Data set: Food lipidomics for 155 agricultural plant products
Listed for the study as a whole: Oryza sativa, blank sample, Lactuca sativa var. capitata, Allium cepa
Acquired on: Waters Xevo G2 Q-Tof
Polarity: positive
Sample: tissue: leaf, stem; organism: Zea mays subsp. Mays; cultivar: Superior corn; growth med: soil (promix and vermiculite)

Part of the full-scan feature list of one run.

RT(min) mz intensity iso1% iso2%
11.29 824.7706 1.3e3 - -
11.29 371.3147 1.1e3 - -
11.29 312.3642 9.3e2 - -
11.29 691.5116 6.8e2 - -
11.29 241.7105 6.6e2 - -
11.29 420.3366 6.0e2 - -
11.29 237.1682 6.0e2 - -
11.29 279.1595 1.6e3 - -
11.29 267.1440 9.0e2 - -
11.29 716.5270 7.8e2 - -
11.29 167.0337 5.9e2 - -
11.29 821.7449 5.8e2 - -
11.30 399.3359 1.3e3 - -
11.30 976.9473 5.7e2 - -
11.30 171.1480 1.6e3 - -
11.30 810.7528 1.0e3 - -
11.30 694.7485 6.5e2 - -
11.31 766.7121 7.4e2 - -
11.31 309.2288 6.6e2 - -
11.31 848.7669 6.4e2 - -
11.31 851.7966 5.3e2 - -
11.31 393.2878 5.1e2 - -
11.31 251.1832 1.9e3 - -
11.31 338.3362 9.9e2 - -
11.31 167.0818 6.0e2 - -
11.31 226.1793 5.8e2 - -
11.31 312.3591 4.9e2 - -
11.32 950.9000 1.5e3 - -
11.32 837.7674 7.2e2 - -
11.32 824.7575 1.1e3 - -
11.32 780.7053 6.9e2 - -
11.32 433.3289 5.2e2 - -
11.32 714.5165 1.2e3 - -
11.32 694.7397 1.2e3 - -
11.32 690.4912 9.7e2 - -
11.32 952.8930 5.6e2 - -
11.33 420.3226 1.1e3 - -
11.33 485.4220 5.3e2 - -
11.33 692.5079 4.8e2 - -
11.33 863.7885 5.6e2 - -
